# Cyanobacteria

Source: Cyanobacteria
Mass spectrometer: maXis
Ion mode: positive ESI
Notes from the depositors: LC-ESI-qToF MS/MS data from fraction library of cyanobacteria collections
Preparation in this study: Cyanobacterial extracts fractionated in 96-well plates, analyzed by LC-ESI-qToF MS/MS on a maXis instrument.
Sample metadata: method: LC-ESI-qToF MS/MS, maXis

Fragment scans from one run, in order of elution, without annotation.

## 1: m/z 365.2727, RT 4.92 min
{363.2366   100; 362.2344   39; 330.2031   10; 333.2413   9; 331.2095   8; 119.0844   6; 135.1397   6; 334.2480   6; 148.1220   5; 167.0780   5; 155.1175   5; 320.2752   5; 135.1027   4; 184.0926   4}

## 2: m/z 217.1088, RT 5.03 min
{215.0615   100; 215.1421   72; 134.9616   67; 147.1161   65; 196.0975   61; 153.0646   59; 132.0437   55; 176.9322   55; 113.9917   54; 159.1185   53; 178.9444   50; 151.0059   49; 181.0590   45; 215.0878   45}

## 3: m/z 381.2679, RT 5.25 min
{333.2398   100; 349.2358   79; 275.1962   67; 315.2303   55; 263.1993   39; 350.2392   37; 302.2119   37; 301.2134   35; 277.2086   20; 331.2237   18; 341.2387   17; 246.1934   16; 317.2038   14; 300.2343   13}

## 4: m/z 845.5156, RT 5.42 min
{177.0904   100; 843.4960   69; 507.3442   67; 441.2992   65; 232.0272   61; 313.1777   60; 786.2218   59; 355.1299   57; 245.1547   56; 447.2960   56; 763.7684   56; 161.0598   55; 445.2545   53; 282.1935   51}

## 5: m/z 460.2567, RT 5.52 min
{333.1724   100; 253.1201   85; 257.0964   82; 111.0804   78; 154.1003   78; 157.0840   72; 175.0813   72; 302.0126   72; 181.1097   71; 336.2299   65; 338.1721   65; 414.2383   65; 457.3048   65; 393.2232   64}

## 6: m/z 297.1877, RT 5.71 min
{277.2166   100; 295.2314   95; 256.0476   53; 231.2243   50; 295.1673   47; 135.1287   46; 203.0437   45; 277.1412   44; 257.2495   42; 163.1474   41; 239.9568   40; 136.1291   40; 147.1207   39; 161.1354   38}

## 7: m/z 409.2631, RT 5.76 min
{211.0935   100; 133.0588   19; 261.9377   17; 323.1810   17; 365.2556   16; 391.2457   16; 195.1234   16; 125.0240   14; 221.0328   14; 356.2335   14; 187.7964   13; 341.2371   13; 186.1012   12; 221.1600   12}

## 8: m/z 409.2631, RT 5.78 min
{211.0930   100; 391.2488   35; 212.0936   29; 392.2535   25; 371.1613   21; 352.2866   19; 393.2555   19; 361.0006   16; 208.0828   16; 277.1714   16; 179.1468   15; 215.1520   15; 211.1397   14; 156.0931   14}

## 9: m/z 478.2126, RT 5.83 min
{478.2075   100; 344.2554   17; 366.2386   7; 288.9192   5; 345.2556   5; 230.1909   5; 245.0956   5; 298.1931   4; 367.2415   4; 174.0960   3; 393.2474   3; 429.2244   3; 475.2975   3; 208.1230   3}

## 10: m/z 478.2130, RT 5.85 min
{344.2585   100; 366.2384   41; 145.1013   22; 367.2480   18; 379.1726   18; 346.2678   16; 117.0740   15; 335.0179   15; 93.0786   14; 278.1463   14; 230.1848   14; 291.0643   14; 396.2681   13; 246.2933   13}

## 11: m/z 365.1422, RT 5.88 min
{307.2250   100; 363.1617   100; 363.2590   99; 285.1833   86; 128.8751   78; 274.2470   78; 298.8945   75; 236.1406   72; 209.1117   69; 268.1742   69; 179.0882   62; 363.1210   62; 363.2181   62; 212.9741   59}

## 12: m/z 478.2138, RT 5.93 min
{478.2074   100; 344.2582   8; 366.2415   5; 345.2613   2; 367.2399   2; 145.0998   1; 171.1203   1; 312.2288   1; 244.1713   1; 165.1135   1; 262.2150   1; 322.2171   1; 157.1017   1; 133.1001   1}

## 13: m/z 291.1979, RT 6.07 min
{160.1333   100; 144.0999   37; 273.2144   37; 215.0527   25; 272.2042   24; 289.1348   24; 176.0439   22; 130.0775   20; 158.9656   19; 199.1468   19; 217.1591   19; 157.1291   18; 175.1093   18; 289.2811   18}

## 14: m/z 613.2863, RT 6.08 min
{335.1251   100; 301.1401   31; 336.1274   22; 302.1433   6; 337.1277   2; 338.1332   1}

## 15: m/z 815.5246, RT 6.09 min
{815.5129   100; 813.5167   16; 301.1385   14; 423.2934   13; 185.1333   12; 538.8738   12; 305.1160   11; 267.1259   11; 351.1992   11; 437.2601   10; 425.2691   10; 220.0721   10; 184.0840   9; 240.9323   9}

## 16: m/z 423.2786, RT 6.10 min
{211.0923   100; 406.3077   65; 420.2547   58; 405.2562   56; 301.1447   38; 340.0212   38; 120.0905   38; 421.2361   38; 380.0797   37; 139.0522   37; 367.2418   35; 381.1144   35; 239.1193   35; 291.9578   35}

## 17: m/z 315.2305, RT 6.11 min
{149.0232   100; 91.0541   28; 150.0269   18; 313.2186   11; 205.0806   10; 223.0430   8; 180.9598   8; 229.0900   8; 255.1315   8; 248.9739   7; 279.2359   7; 295.2039   7; 298.1380   7; 271.0759   7}

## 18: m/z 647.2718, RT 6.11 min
{335.1245   100; 336.1307   34; 301.1402   28; 302.1444   11; 369.1273   8; 337.1308   7; 369.2711   7; 273.1111   6; 150.0950   6; 301.1902   6; 169.0489   5; 306.1492   5; 307.1041   5; 147.0774   5}

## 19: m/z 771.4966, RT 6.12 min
{771.4863   100; 698.4133   12; 479.3020   11; 117.1000   10; 482.0463   10; 245.1580   9; 477.3086   9; 498.2238   9; 686.3695   8; 289.8808   8; 313.1004   8; 586.3259   8; 262.1793   8; 301.1458   8}

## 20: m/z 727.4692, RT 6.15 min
{331.1791   100; 341.2234   86; 428.0998   84; 107.0880   80; 209.1118   77; 562.3239   73; 215.1054   68; 303.1831   65; 425.2757   65; 239.1380   62; 283.1639   62; 359.1617   62; 531.2742   62; 549.1786   62}

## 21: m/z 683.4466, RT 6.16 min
{347.1721   100; 419.1869   64; 417.2456   63; 187.1478   60; 336.1665   60; 239.1257   59; 302.1514   59; 340.1627   59; 428.1986   59; 298.9257   58; 371.1753   58; 191.1465   55; 227.1996   54; 329.2408   53}

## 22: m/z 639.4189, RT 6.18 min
{301.1398   100; 363.2476   81; 331.2219   77; 363.2159   72; 359.2216   59; 360.2250   46; 381.2177   35; 147.0679   33; 360.1165   33; 145.0764   32; 341.2118   31; 460.1228   31; 365.1390   30; 326.1750   30}

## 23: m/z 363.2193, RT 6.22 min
{363.2140   100; 331.2246   18; 301.1443   17; 302.1468   15; 361.2335   14; 232.1464   10; 276.2066   9; 205.1163   9; 361.1975   7; 281.1585   7; 345.2434   7; 297.0670   5; 225.1526   5; 135.0450   5}

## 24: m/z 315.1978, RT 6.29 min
{315.1940   100; 313.2093   43; 155.1080   20; 251.2004   16; 280.2418   15; 169.1270   11; 188.0940   11; 217.1465   10; 245.0711   10; 197.0549   10; 109.1055   10; 252.2057   10; 95.0863   9; 308.9840   9}

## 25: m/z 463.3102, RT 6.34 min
{253.1070   100; 377.1942   73; 461.2854   69; 303.0688   54; 438.2056   53; 419.1767   52; 335.2185   49; 226.9477   48; 338.1580   45; 391.2060   45; 244.2148   44; 217.0801   43; 445.2743   43; 159.1161   42}

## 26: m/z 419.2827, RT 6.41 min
{419.2765   100; 107.9598   6; 181.0859   5; 346.2162   5; 193.0856   5; 313.1743   5; 388.6595   5; 117.0762   5; 151.1601   5; 174.8262   4; 403.1794   4; 335.1930   4; 219.1020   4; 320.8453   4}

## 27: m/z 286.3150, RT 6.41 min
{284.3372   100; 257.0490   42; 123.0815   41; 224.0102   40; 268.3087   40; 215.2017   39; 274.2241   39; 163.1071   38; 257.2500   38; 229.1626   37; 255.1382   37; 206.9963   35; 261.0913   35; 225.1435   34}

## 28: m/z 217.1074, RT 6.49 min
{217.1041   100; 178.9447   11; 185.1010   10; 135.0497   8; 159.1151   8; 184.0169   8; 215.1174   8; 145.1054   8; 172.1137   8; 154.9319   7; 186.1058   7; 215.1699   6; 165.1290   6; 136.1249   6}

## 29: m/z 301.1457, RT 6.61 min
{299.1917   100; 173.1351   84; 194.1072   73; 161.1356   59; 162.9760   57; 159.1167   53; 173.0938   52; 128.1510   49; 245.0767   46; 181.0108   43; 238.8825   43; 241.9001   43; 253.2128   43; 283.1633   43}

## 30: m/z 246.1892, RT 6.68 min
{230.1542   100; 231.1638   40; 203.1330   35; 183.1320   33; 117.9995   32; 159.0958   32; 162.1121   30; 202.1686   30; 206.9445   30; 174.1320   30; 228.0790   30; 146.0630   29; 165.0620   27; 187.1503   27}

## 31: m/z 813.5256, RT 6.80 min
{811.4999   100; 413.2646   81; 245.1475   70; 329.2047   61; 217.1160   60; 313.2044   55; 285.1834   50; 357.2049   49; 779.5106   45; 315.1490   44; 229.1186   43; 145.0641   38; 513.3156   38; 297.1833   37}

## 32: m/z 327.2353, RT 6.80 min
{325.2082   100; 286.3083   82; 203.1799   62; 119.0848   59; 279.2290   56; 281.0777   53; 285.2791   52; 287.1962   51; 135.1163   49; 271.1346   49; 247.1620   48; 267.2641   47; 269.1086   47; 186.2230   46}

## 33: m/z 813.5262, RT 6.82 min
{413.2664   100; 811.5045   74; 229.1209   39; 357.2077   36; 245.1526   33; 175.0734   29; 325.2153   29; 175.1235   28; 177.0890   27; 341.1835   25; 106.0446   24; 779.5046   24; 795.4919   24; 313.2104   23}

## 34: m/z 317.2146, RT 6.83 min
{317.2116   100; 315.2253   34; 147.1136   14; 235.2057   13; 171.1304   12; 273.1966   11; 281.2514   11; 261.1167   10; 179.1839   10; 297.1560   10; 171.1121   10; 255.2142   10; 151.1159   9; 269.1984   9}

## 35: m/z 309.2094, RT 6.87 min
{307.1908   100; 237.9387   56; 129.0647   53; 277.1543   48; 121.0956   46; 147.0796   46; 224.2003   46; 279.0892   46; 204.1568   45; 130.9162   44; 214.1399   41; 291.9030   41; 263.1333   33; 290.8974   33}

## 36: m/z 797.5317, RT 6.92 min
{121.1021   100; 377.2288   99; 217.1189   93; 443.3098   88; 417.2445   84; 481.3239   83; 257.1581   77; 122.0721   75; 161.0562   75; 193.1311   75; 209.1142   72; 243.0555   72; 285.2466   72; 161.1378   69}

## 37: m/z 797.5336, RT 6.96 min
{191.1017   100; 795.5006   80; 493.3255   75; 513.3248   74; 245.1159   71; 177.0905   66; 413.2651   62; 323.1474   56; 765.4993   56; 727.4478   54; 794.5178   53; 205.1187   51; 145.0974   50; 231.1361   50}

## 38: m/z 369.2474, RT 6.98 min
{367.2811   100; 327.2295   22; 327.0784   19; 146.0697   17; 147.0744   16; 177.1618   16; 328.2338   15; 237.0917   15; 205.1555   15; 239.2107   15; 175.1492   15; 175.9613   15; 197.1207   15; 233.1826   15}

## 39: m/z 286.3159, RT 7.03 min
{284.3283   100; 284.2951   54; 111.1159   44; 187.1663   30; 220.9324   28; 127.0513   27; 90.9783   27; 197.1266   27; 268.3016   27; 95.0877   26; 133.1019   25; 229.8643   24; 180.0877   23; 191.1787   23}

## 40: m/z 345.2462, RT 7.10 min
{343.1555   100; 315.2276   71; 312.1912   63; 197.0817   62; 200.2372   56; 283.1727   56; 156.0925   55; 230.9333   54; 286.2991   53; 279.1451   51; 284.9437   51; 135.0767   49; 316.9030   49; 121.0954   48}

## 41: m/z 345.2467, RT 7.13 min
{343.2241   100; 315.2325   97; 143.1073   53; 327.2027   53; 164.0863   47; 185.1460   45; 213.1330   45; 118.0770   43; 211.1562   43; 343.1297   43; 136.9753   37; 196.1190   37; 265.0700   37; 290.2218   37}

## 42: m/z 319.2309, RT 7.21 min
{319.2261   100; 317.2101   14; 317.1127   2; 301.2210   2; 220.9045   2; 279.2448   2; 209.1252   2; 160.0833   1; 260.1648   1; 317.2678   1; 109.1027   1; 122.1006   1; 132.0843   1; 279.1317   1}

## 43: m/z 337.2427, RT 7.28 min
{263.1623   100; 222.1591   19; 264.1649   18; 319.2238   9; 121.0622   7; 193.1198   7; 237.1461   6; 223.1628   5; 251.1623   5; 262.1530   4; 265.1655   4; 292.2397   3; 149.0947   3; 110.0334   3}

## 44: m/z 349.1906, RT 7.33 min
{110.1027   100; 303.1221   100; 209.1251   87; 346.2617   77; 292.1640   76; 264.0760   74; 155.1118   71; 209.1597   69; 171.1192   68; 161.1326   66; 185.1275   66; 194.1069   63; 279.1615   63; 336.6867   63}

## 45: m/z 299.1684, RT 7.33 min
{251.2008   100; 252.2031   32; 297.2451   18; 121.0996   14; 135.1192   12; 141.0885   12; 181.1224   12; 209.1510   12; 167.1482   11; 149.0989   10; 223.2033   10; 109.1002   9; 233.1854   9; 95.0827   9}

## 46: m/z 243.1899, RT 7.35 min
{228.1620   100; 227.1566   97; 203.1367   95; 186.1145   87; 210.1221   64; 211.1387   62; 204.0652   61; 212.1810   61; 219.1126   59; 213.1420   55; 214.1393   53; 171.0909   50; 195.1502   48; 241.1813   47}

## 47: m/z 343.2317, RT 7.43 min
{341.1748   100; 299.1918   80; 281.1898   73; 179.0924   69; 297.2573   65; 327.2291   65; 161.1321   57; 183.1014   56; 163.1238   51; 255.8586   51; 133.0946   48; 142.0804   48; 141.0717   47; 181.1111   47}

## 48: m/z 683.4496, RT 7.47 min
{353.2107   100; 319.2240   32; 353.1705   31; 354.2138   26; 355.2097   10; 320.2250   8; 271.0921   7; 354.1736   6; 385.2285   5; 189.0182   5; 391.2454   4; 170.9631   4; 321.2324   4; 367.2364   3}

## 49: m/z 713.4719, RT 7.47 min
{353.2116   100; 353.1703   39; 385.2361   33; 354.2126   24; 189.0127   11; 354.1718   10; 711.4317   9; 179.0658   9; 355.2153   9; 349.1814   8; 270.0240   7; 385.1461   7; 386.2381   6; 202.1169   5}

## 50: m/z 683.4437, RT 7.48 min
{353.2123   100; 353.1728   28; 319.2252   19; 354.2156   17; 189.0168   9; 271.0949   8; 354.1755   7; 320.2291   6; 355.2060   5; 272.0970   4; 273.0260   3; 190.0164   3; 323.2580   3; 356.2144   3}

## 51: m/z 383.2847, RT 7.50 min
{273.0276   100; 179.0685   31; 335.2558   28; 155.0297   23; 291.0362   14; 274.0328   14; 336.2542   10; 131.0820   9; 252.0485   9; 313.1759   8; 257.1527   7; 323.2611   6; 112.9799   6; 107.0134   6}

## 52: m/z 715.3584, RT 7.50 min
{353.1716   100; 353.2128   72; 354.1751   36; 385.2353   28; 271.0904   23; 273.0285   23; 354.2155   23; 385.1515   21; 387.2512   15; 189.0174   14; 713.4595   8; 355.2057   8; 387.1717   7; 383.1645   6}

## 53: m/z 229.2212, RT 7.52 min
{103.0749   100; 125.0964   45; 173.1549   43; 131.1055   38; 159.1351   37; 191.1722   32; 145.1215   27; 111.0786   26; 153.1278   22; 101.0634   21; 227.0542   20; 193.1010   17; 150.1391   16; 95.0868   16}

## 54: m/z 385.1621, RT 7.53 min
{273.0290   100; 155.0304   29; 383.2742   24; 319.2214   16; 303.1906   15; 383.1768   15; 291.0380   14; 345.1892   14; 317.2556   11; 336.2544   10; 274.0359   10; 266.2015   9; 335.2509   9; 145.0995   8}

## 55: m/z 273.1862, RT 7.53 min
{230.2173   100; 229.2153   37; 147.1201   35; 211.2020   33; 248.2307   26; 271.0865   26; 271.1577   19; 209.2027   18; 105.0684   18; 121.1039   17; 155.0858   15; 186.1218   15; 212.2095   15; 255.1493   15}

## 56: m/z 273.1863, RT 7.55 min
{230.2202   100; 229.2165   34; 248.2301   27; 191.1753   25; 231.2217   21; 211.2063   17; 271.2024   17; 147.1186   15; 212.2045   15; 95.0874   14; 271.0827   13; 135.0801   12; 162.0530   11; 233.1945   11}

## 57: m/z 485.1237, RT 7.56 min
{209.0359   100; 483.2743   90; 218.0973   86; 254.2917   84; 287.0095   84; 384.3262   84; 227.0392   81; 301.0574   81; 308.1950   79; 311.1647   79; 218.1649   76; 266.0229   76; 464.1800   76; 187.1440   72}

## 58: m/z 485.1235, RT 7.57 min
{482.2690   100; 199.1596   71; 483.3040   69; 482.3095   61; 179.1110   59; 268.1823   58; 241.1656   56; 283.0523   55; 247.1201   54; 329.1879   53; 298.0847   52; 144.0680   51; 296.1816   51; 475.7500   51}

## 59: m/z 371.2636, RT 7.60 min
{309.2205   100; 355.0673   81; 369.2388   51; 181.0578   35; 239.2225   34; 312.2291   34; 219.1211   33; 182.9856   32; 220.9378   32; 266.9941   31; 286.9991   31; 119.0822   30; 159.1125   30; 299.0612   30}

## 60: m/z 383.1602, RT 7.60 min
{347.1729   100; 348.1790   20; 350.1799   16; 349.1733   10; 381.3147   10; 154.0748   10; 123.1182   10; 219.1005   9; 179.0673   9; 151.0734   8; 137.0495   8; 201.1329   8; 159.1125   8; 257.1525   8}

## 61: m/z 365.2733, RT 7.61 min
{363.2462   100; 327.2365   51; 360.0687   44; 363.1643   43; 345.7214   39; 236.2829   36; 309.2332   34; 185.1293   33; 251.0523   33; 91.0501   32; 304.1520   32; 143.0832   31; 161.1674   31; 182.9694   31}

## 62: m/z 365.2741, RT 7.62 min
{363.2476   100; 158.9654   27; 226.9523   25; 145.1042   18; 167.0770   18; 363.1653   17; 357.4082   17; 179.1271   16; 234.9268   16; 299.1992   15; 350.2619   15; 159.0825   15; 271.1171   15; 293.3112   15}

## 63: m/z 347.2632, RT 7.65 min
{307.2631   100; 345.2448   77; 345.1867   74; 149.1329   53; 155.0647   51; 260.1678   51; 293.1614   51; 189.9175   47; 311.1860   46; 129.9907   45; 241.1752   45; 280.8898   45; 183.1178   44; 285.2088   44}

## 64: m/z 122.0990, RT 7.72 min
{122.0969   100; 107.0739   19; 106.0640   13; 103.9542   4}

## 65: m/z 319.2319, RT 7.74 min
{317.2095   100; 317.2485   73; 301.2193   55; 317.0794   48; 245.2000   45; 181.0847   43; 260.1611   42; 52.0277   40; 157.1007   38; 317.3204   37; 257.1924   36; 317.1239   36; 297.0961   35; 317.1806   35}

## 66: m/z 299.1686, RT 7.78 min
{257.2523   100; 214.2057   58; 127.1496   55; 238.2208   54; 255.2350   54; 166.1316   53; 197.1371   53; 250.1640   53; 296.2939   53; 153.0981   50; 220.2130   50; 122.1045   49; 239.1764   49; 129.0868   47}

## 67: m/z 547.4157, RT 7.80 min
{311.1894   100; 293.1805   97; 329.1992   44; 312.1924   42; 294.1828   36; 473.2473   12; 545.2851   10; 545.3412   8; 422.3177   8; 545.0803   8; 315.1843   8; 432.2577   8; 313.1919   7; 330.2012   7}

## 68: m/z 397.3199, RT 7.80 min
{365.3181   100; 159.1196   92; 395.0617   49; 147.1137   46; 170.9447   39; 255.1970   38; 93.0704   37; 244.2164   37; 183.1150   37; 271.1663   37; 311.1888   37; 199.0727   36; 241.1009   36; 109.0634   35}

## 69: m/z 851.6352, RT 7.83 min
{437.3031   100; 438.3064   34; 439.3094   7; 405.2731   5; 455.3119   5; 419.2975   5; 299.1960   4; 420.2974   2; 406.2795   2; 456.3154   2; 440.3088   2; 441.2989   2; 253.1534   1; 351.2499   1}

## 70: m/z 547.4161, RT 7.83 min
{311.1883   100; 293.1795   54; 329.2003   27; 312.1923   20; 294.1793   14; 330.2049   10; 545.0856   6; 313.1990   6; 473.2596   6; 277.1105   6; 545.3783   6; 121.1062   5; 317.2855   5; 343.1442   5}

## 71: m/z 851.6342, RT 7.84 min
{437.3011   100; 438.3078   32; 299.1972   14; 456.3084   10; 455.3234   7; 300.1966   7; 429.2471   6; 439.3110   6; 253.1577   6; 279.1848   6; 133.0925   5; 808.0019   5; 237.1406   5; 350.2659   5}

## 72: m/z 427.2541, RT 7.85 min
{311.0850   100; 289.0971   58; 221.0878   40; 311.2949   39; 139.0770   38; 107.0833   33; 219.1716   33; 172.1230   32; 117.0261   30; 313.0795   30; 311.2317   29; 405.2137   29; 347.2482   28; 299.2002   28}

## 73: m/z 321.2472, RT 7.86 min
{319.2244   100; 319.1353   9; 92.9149   7; 278.2191   7; 319.1878   7; 95.0835   6; 305.2464   6; 199.0193   6; 113.0560   6; 211.1645   6; 293.1747   6; 215.1857   5; 227.0571   5; 299.1853   5}

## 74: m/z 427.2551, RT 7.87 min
{311.0786   100; 315.1135   54; 189.0152   53; 124.0563   47; 299.1961   43; 141.0599   43; 288.9290   39; 121.0645   37; 253.1193   37; 239.1556   36; 383.2334   35; 386.1697   35; 330.3156   35; 258.0629   34}

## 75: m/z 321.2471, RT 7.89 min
{319.2210   100; 319.1357   36; 241.1503   27; 231.0660   25; 105.0766   24; 145.0971   22; 217.8594   22; 107.8465   21; 213.7840   20; 189.1229   20; 256.1230   20; 278.2145   19; 291.8781   19; 177.1563   18}

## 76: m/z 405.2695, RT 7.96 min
{403.2419   100; 127.1116   92; 283.2695   89; 403.2777   76; 337.1906   57; 176.0007   53; 217.9564   53; 329.2497   53; 137.1311   52; 235.0722   52; 307.2246   50; 321.2357   49; 402.2864   49; 231.1399   48}

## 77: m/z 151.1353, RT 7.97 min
{135.1031   100; 134.0967   40; 136.1052   30; 120.0777   11; 116.9034   10; 127.0308   9; 130.9693   9}

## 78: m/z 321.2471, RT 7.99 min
{319.2228   100; 319.1547   48; 319.0810   45; 177.1276   44; 301.2229   44; 277.2152   42; 193.1617   40; 225.1210   38; 292.9191   38; 241.1068   38; 318.6653   38; 163.1085   37; 302.9385   37; 235.1707   36}

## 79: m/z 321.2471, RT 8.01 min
{319.2232   100; 277.2148   47; 317.2018   27; 319.2610   25; 278.2164   23; 158.9743   22; 277.0964   20; 177.1215   19; 280.1625   19; 316.1547   19; 161.1319   18; 199.8762   18; 230.0805   18; 319.1292   18}

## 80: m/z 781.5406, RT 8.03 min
{245.1498   100; 297.1773   89; 481.3325   89; 257.1522   88; 285.1779   75; 332.1440   64; 463.3181   62; 283.0712   61; 325.2139   61; 381.2870   61; 779.5065   61; 159.0772   58; 272.1760   58; 289.1704   57}

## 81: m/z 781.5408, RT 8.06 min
{325.2120   100; 245.1480   85; 343.2325   81; 215.1035   75; 367.2662   72; 257.1476   58; 779.4916   56; 389.2605   55; 361.1904   53; 461.3276   53; 390.2387   52; 327.2260   51; 651.4597   51; 105.0702   50}

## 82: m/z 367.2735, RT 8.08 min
{303.2637   100; 304.2709   37; 365.2644   19; 365.1925   18; 327.2266   15; 350.2904   15; 299.1946   14; 365.1289   14; 325.2344   13; 173.0948   12; 323.3065   11; 139.1092   10; 144.1034   10; 147.0858   10}

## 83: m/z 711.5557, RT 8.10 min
{367.2652   100; 303.2644   18; 368.2708   17; 369.2587   13; 367.2134   12; 641.7333   11; 305.2384   10; 335.1715   10; 315.2031   9; 336.1523   8; 95.0483   8; 147.0809   8; 186.1211   8; 415.2724   8}

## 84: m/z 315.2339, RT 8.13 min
{313.2095   100; 217.1935   64; 313.2523   57; 143.1066   53; 161.1342   53; 195.1827   52; 176.1532   49; 125.1332   48; 261.1370   48; 202.9033   46; 229.1212   46; 271.2063   46; 162.9988   45; 111.0793   43}

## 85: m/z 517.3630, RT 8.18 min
{309.2035   100; 515.3381   41; 235.1306   26; 310.2049   24; 515.2834   20; 390.9189   16; 443.2802   16; 442.2599   15; 291.1466   15; 379.2351   15; 207.1146   15; 164.0829   14; 226.9520   14; 427.2932   14}

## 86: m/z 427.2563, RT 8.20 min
{425.2873   100; 301.1367   15; 226.9503   9; 425.3513   9; 186.1054   6; 187.1052   6; 213.1261   6; 315.1573   5; 388.3107   5; 424.3094   5; 271.9984   5; 302.1447   5; 288.9372   5; 352.1852   4}

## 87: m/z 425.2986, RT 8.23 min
{288.9233   100; 311.1695   79; 301.1377   60; 349.2674   49; 423.2881   49; 367.2271   45; 231.2073   41; 213.0388   39; 173.1497   37; 389.1657   34; 397.2711   34; 269.1339   33; 212.0698   32; 383.2136   32}

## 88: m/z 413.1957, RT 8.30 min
{273.0293   100; 302.1463   17; 274.0263   13; 145.1061   10; 290.8443   9; 411.3421   9; 133.0873   9; 163.0800   9; 336.2836   8; 134.1132   8; 301.1392   8; 183.1250   8; 269.2417   8; 201.1693   8}

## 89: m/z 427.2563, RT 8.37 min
{226.9491   100; 266.2106   63; 311.2939   50; 155.0840   45; 358.2163   45; 402.2653   44; 389.2488   43; 404.6677   43; 425.2621   43; 167.1023   41; 330.2570   41; 329.9532   39; 149.1275   38; 411.1709   38}

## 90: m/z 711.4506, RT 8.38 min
{321.2366   100; 413.1837   85; 322.2440   24; 273.0293   20; 414.1876   18; 319.2183   16; 413.2561   14; 163.0777   10; 288.9168   10; 652.4664   9; 382.2699   9; 147.1052   9; 251.1055   8; 291.2249   8}

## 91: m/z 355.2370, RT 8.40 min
{295.2804   100; 178.0682   87; 150.0403   76; 353.2364   66; 301.1120   60; 314.2867   53; 334.1526   53; 306.0112   52; 311.2764   52; 155.0865   49; 352.2528   49; 273.1124   48; 325.2151   48; 117.0688   47}
